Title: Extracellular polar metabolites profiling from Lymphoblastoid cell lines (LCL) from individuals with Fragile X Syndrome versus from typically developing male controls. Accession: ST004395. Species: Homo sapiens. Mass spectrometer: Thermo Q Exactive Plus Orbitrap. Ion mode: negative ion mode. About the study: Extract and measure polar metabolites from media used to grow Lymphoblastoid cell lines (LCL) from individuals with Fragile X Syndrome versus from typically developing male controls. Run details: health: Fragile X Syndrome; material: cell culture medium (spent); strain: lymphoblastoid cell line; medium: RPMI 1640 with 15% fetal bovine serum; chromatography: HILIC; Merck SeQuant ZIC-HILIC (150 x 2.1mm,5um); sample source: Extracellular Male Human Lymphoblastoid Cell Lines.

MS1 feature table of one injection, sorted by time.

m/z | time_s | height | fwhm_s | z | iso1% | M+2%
163.075 | 138 | 1.4e5 | 9 | - | - | -
231.006 | 138 | 4.5e4 | 7 | - | - | -
351.033 | 138 | 1.8e5 | 6 | 1 | 21 | -
281.060 | 138 | 1.6e5 | 7 | 2 | 32 | -
615.232 | 139 | 3.4e5 | 6 | 1 | 35 | -
233.093 | 139 | 3.3e5 | 6 | 1 | 12 | -
107.049 | 139 | 1.2e5 | 7 | - | - | -
137.071 | 139 | 1.0e5 | 14 | - | - | -
119.035 | 139 | 8.8e4 | 13 | - | - | -
189.041 | 139 | 8.7e4 | 41 | - | - | -
123.066 | 139 | 7.3e4 | 9 | - | - | -
176.093 | 139 | 7.0e4 | 7 | - | - | -
217.084 | 139 | 6.9e4 | 9 | - | - | -
214.109 | 139 | 6.6e4 | 22 | - | - | -
149.071 | 139 | 6.1e4 | 10 | - | - | -
162.055 | 139 | 4.6e4 | 9 | - | - | -
216.052 | 139 | 4.5e4 | 6 | - | - | -
329.094 | 140 | 2.3e5 | 7 | 1 | 15 | -
392.090 | 140 | 1.2e5 | 8 | 1 | 18 | -
323.107 | 140 | 5.5e4 | 9 | - | - | -
637.214 | 140 | 5.0e4 | 6 | - | - | -
363.048 | 141 | 1.4e5 | 7 | 1 | 18 | -
115.920 | 141 | 9.5e4 | 12 | - | - | -
734.149 | 141 | 8.4e4 | 7 | - | - | -
189.089 | 141 | 7.4e4 | 10 | - | - | -
979.273 | 141 | 6.6e4 | 6 | - | - | -
207.088 | 141 | 6.1e4 | 17 | - | - | -
82.953 | 141 | 5.3e4 | 11 | - | - | -
96.976 | 141 | 4.4e4 | 11 | - | - | -
123.044 | 141 | 4.3e4 | 6 | - | - | -
449.327 | 141 | 4.9e4 | 12 | 1 | 26 | -
225.007 | 141 | 4.6e4 | 7 | - | - | -
430.144 | 142 | 1.4e5 | 7 | 1 | 25 | -
362.189 | 142 | 1.2e5 | 9 | 2 | 56 | -
736.145 | 142 | 5.6e4 | 6 | - | - | -
391.286 | 143 | 1.5e5 | 7 | 1 | 27 | -
351.076 | 143 | 4.8e4 | 10 | - | - | -
146.965 | 144 | 3.1e5 | 9 | - | - | -
226.018 | 144 | 1.3e5 | 6 | - | - | -
229.941 | 144 | 1.2e5 | 7 | - | - | -
159.102 | 144 | 8.6e4 | 16 | - | - | -
173.117 | 144 | 8.0e4 | 10 | - | - | -
263.628 | 144 | 5.2e4 | 6 | - | - | -
347.244 | 144 | 1.2e5 | 6 | 1 | 20 | -
285.207 | 144 | 5.5e4 | 7 | - | - | -
514.285 | 145 | 4.0e5 | 6 | 1 | 31 | -
117.020 | 145 | 3.0e5 | 16 | - | - | -
94.003 | 145 | 2.8e5 | 6 | - | - | -
76.003 | 145 | 2.4e5 | 12 | - | - | -
155.035 | 145 | 2.2e5 | 19 | - | - | -
179.057 | 145 | 1.7e5 | 7 | - | - | -
137.046 | 145 | 1.6e5 | 6 | - | - | -
177.041 | 145 | 1.5e5 | 7 | - | - | -
229.084 | 145 | 1.5e5 | 5 | - | - | -
131.043 | 145 | 1.4e5 | 19 | - | - | -
215.093 | 145 | 1.2e5 | 25 | - | - | -
170.046 | 145 | 1.2e5 | 19 | - | - | -
190.061 | 145 | 1.1e5 | 26 | - | - | -
257.116 | 145 | 1.1e5 | 15 | - | - | -
207.012 | 145 | 1.1e5 | 7 | - | - | -
144.019 | 145 | 1.1e5 | 9 | - | - | -
106.044 | 145 | 1.1e5 | 6 | - | - | -
266.116 | 145 | 1.1e5 | 5 | - | - | -
121.059 | 145 | 1.0e5 | 7 | - | - | -
135.038 | 145 | 1.0e5 | 6 | - | - | -
160.070 | 145 | 1.0e5 | 60 | - | - | -
123.030 | 145 | 9.9e4 | 20 | - | - | -
97.003 | 145 | 9.8e4 | 6 | - | - | -
217.072 | 145 | 8.8e4 | 30 | - | - | -
238.084 | 145 | 8.5e4 | 3 | - | - | -
93.044 | 145 | 8.1e4 | 9 | - | - | -
185.027 | 145 | 8.0e4 | 6 | - | - | -
145.086 | 145 | 7.7e4 | 7 | - | - | -
241.120 | 145 | 7.7e4 | 4 | - | - | -
141.029 | 145 | 7.0e4 | 9 | - | - | -
148.070 | 145 | 6.7e4 | 7 | - | - | -
121.003 | 145 | 6.6e4 | 7 | - | - | -
151.070 | 145 | 6.3e4 | 12 | - | - | -
164.065 | 145 | 6.3e4 | 9 | - | - | -
234.100 | 145 | 6.2e4 | 3 | - | - | -
112.050 | 145 | 5.6e4 | 12 | - | - | -
244.120 | 145 | 5.6e4 | 4 | - | - | -
175.025 | 145 | 5.4e4 | 6 | - | - | -
221.067 | 145 | 5.3e4 | 4 | - | - | -
257.080 | 145 | 5.2e4 | 4 | - | - | -
92.013 | 145 | 5.1e4 | 12 | - | - | -
227.093 | 145 | 5.1e4 | 9 | - | - | -
258.100 | 145 | 4.9e4 | 10 | - | - | -
245.115 | 145 | 4.8e4 | 6 | - | - | -
102.055 | 145 | 4.8e4 | 16 | - | - | -
280.095 | 145 | 4.7e4 | 12 | - | - | -
84.044 | 145 | 4.4e4 | 6 | - | - | -
173.065 | 145 | 4.4e4 | 6 | - | - | -
251.069 | 145 | 4.4e4 | 4 | - | - | -
112.014 | 145 | 4.4e4 | 17 | - | - | -
271.131 | 145 | 4.3e4 | 4 | - | - | -
245.079 | 145 | 4.2e4 | 6 | - | - | -
141.091 | 147 | 1.0e5 | 17 | - | - | -
228.160 | 147 | 8.6e4 | 4 | - | - | -
283.192 | 147 | 5.3e4 | 7 | - | - | -
178.087 | 148 | 3.3e5 | 7 | - | - | -
174.055 | 148 | 2.4e5 | 7 | - | - | -
279.081 | 148 | 2.1e5 | 4 | - | - | -
194.045 | 148 | 1.0e5 | 6 | - | - | -
313.120 | 148 | 5.4e4 | 9 | - | - | -
500.141 | 148 | 4.9e4 | 7 | - | - | -
464.302 | 148 | 4.0e5 | 4 | 1 | 31 | -
429.628 | 148 | 3.5e5 | 5 | 2 | 50 | -
236.039 | 148 | 1.5e5 | 4 | - | - | -
350.118 | 148 | 1.4e5 | 4 | - | - | -
255.114 | 148 | 1.3e5 | 9 | 1 | 10 | -
548.148 | 148 | 1.3e5 | 5 | 1 | 31 | -
263.577 | 148 | 8.9e4 | 4 | - | - | -
408.123 | 148 | 8.5e4 | 5 | - | - | -
407.130 | 148 | 8.3e4 | 4 | 2 | 45 | -
255.631 | 148 | 7.8e4 | 4 | - | - | -
240.584 | 148 | 7.5e4 | 4 | - | - | -
273.171 | 148 | 6.1e4 | 5 | - | - | -
350.151 | 148 | 6.0e4 | 6 | - | - | -
273.125 | 148 | 5.4e4 | 7 | - | - | -
257.176 | 148 | 5.2e4 | 7 | - | - | -
429.125 | 148 | 5.2e4 | 4 | - | - | -
203.557 | 149 | 3.5e5 | 6 | - | - | -
117.033 | 149 | 3.2e5 | 7 | - | - | -
149.060 | 149 | 2.1e5 | 6 | - | - | -
860.266 | 149 | 1.7e5 | 6 | - | - | -
469.144 | 149 | 1.5e5 | 6 | 1 | 28 | -
231.974 | 149 | 7.1e4 | 7 | - | - | -
135.044 | 149 | 6.5e4 | 32 | - | - | -
462.286 | 149 | 6.4e4 | 6 | - | - | -
206.082 | 149 | 6.4e4 | 10 | - | - | -
228.127 | 149 | 6.2e4 | 6 | - | - | -
214.962 | 149 | 6.1e4 | 9 | - | - | -
230.639 | 149 | 5.4e4 | 4 | - | - | -
339.430 | 149 | 4.9e4 | 4 | - | - | -
364.134 | 149 | 4.7e4 | 4 | - | - | -
263.105 | 149 | 4.6e4 | 10 | - | - | -
482.176 | 149 | 4.6e4 | 6 | - | - | -
261.134 | 149 | 4.5e4 | 6 | - | - | -
397.449 | 149 | 4.5e4 | 4 | 3 | 64 | -
405.159 | 149 | 4.4e4 | 3 | - | - | -
127.075 | 149 | 4.4e4 | 9 | - | - | -
509.146 | 150 | 8.0e4 | 6 | 2 | 72 | -
212.005 | 151 | 2.2e5 | 13 | - | - | -
203.001 | 151 | 1.6e5 | 10 | - | - | -
239.997 | 151 | 1.1e5 | 7 | - | - | -
450.917 | 151 | 8.2e4 | 7 | 1 | 19 | -
275.104 | 151 | 6.3e4 | 7 | - | - | -
79.956 | 151 | 6.3e4 | 9 | - | - | -
188.082 | 151 | 4.6e4 | 6 | - | - | -
128.071 | 151 | 4.2e4 | 6 | - | - | -
357.062 | 151 | 6.6e4 | 9 | 1 | 23 | -
240.871 | 151 | 5.3e4 | 19 | - | - | -
298.941 | 152 | 3.1e5 | 6 | - | - | -
161.913 | 152 | 1.1e5 | 107 | - | - | -
136.998 | 152 | 1.0e5 | 51 | - | - | -
80.010 | 152 | 7.6e4 | 80 | - | - | -
115.002 | 152 | 6.9e4 | 105 | - | - | -
136.891 | 152 | 6.7e4 | 54 | - | - | -
215.104 | 152 | 5.4e4 | 9 | - | - | -
217.084 | 152 | 5.0e4 | 7 | - | - | -
162.959 | 154 | 1.1e5 | 42 | - | - | -
198.006 | 154 | 8.0e4 | 13 | - | - | -
92.928 | 154 | 5.7e4 | 26 | - | - | -
208.062 | 154 | 4.8e4 | 9 | - | - | -
115.919 | 154 | 4.5e4 | 12 | - | - | -
207.088 | 155 | 6.4e4 | 7 | - | - | -
180.041 | 155 | 5.9e4 | 6 | - | - | -
143.915 | 155 | 5.8e4 | 26 | - | - | -
162.892 | 155 | 5.2e4 | 23 | - | - | -
112.050 | 155 | 4.7e4 | 10 | - | - | -
123.044 | 155 | 4.3e4 | 16 | - | - | -
146.024 | 157 | 5.7e4 | 10 | - | - | -
280.989 | 157 | 4.8e4 | 9 | - | - | -
291.992 | 158 | 9.0e4 | 33 | 1 | 10 | -
131.070 | 160 | 1.0e5 | 36 | - | - | -
150.001 | 160 | 9.3e4 | 15 | - | - | -
248.973 | 160 | 8.9e4 | 51 | - | - | -
109.003 | 160 | 8.1e4 | 6 | - | - | -
141.029 | 160 | 7.8e4 | 63 | - | - | -
138.019 | 160 | 7.7e4 | 135 | - | - | -
155.045 | 160 | 6.8e4 | 17 | - | - | -
124.014 | 160 | 6.1e4 | 6 | - | - | -
99.924 | 160 | 6.1e4 | 28 | - | - | -
124.039 | 160 | 5.9e4 | 10 | - | - | -
123.066 | 160 | 5.9e4 | 6 | - | - | -
152.082 | 160 | 5.8e4 | 13 | - | - | -
92.013 | 160 | 5.4e4 | 22 | - | - | -
162.055 | 160 | 5.2e4 | 6 | - | - | -
121.003 | 160 | 5.1e4 | 6 | - | - | -
158.126 | 160 | 5.0e4 | 16 | - | - | -
72.992 | 160 | 4.7e4 | 6 | - | - | -
265.011 | 160 | 2.1e5 | 13 | 1 | 4 | 3
125.023 | 161 | 2.1e5 | 13 | - | - | -
228.931 | 161 | 7.4e4 | 42 | - | - | -
140.034 | 161 | 6.9e4 | 22 | - | - | -
176.071 | 161 | 6.6e4 | 49 | - | - | -
122.966 | 161 | 5.9e4 | 35 | - | - | -
112.003 | 161 | 4.4e4 | 20 | - | - | -
165.055 | 163 | 1.2e5 | 23 | - | - | -
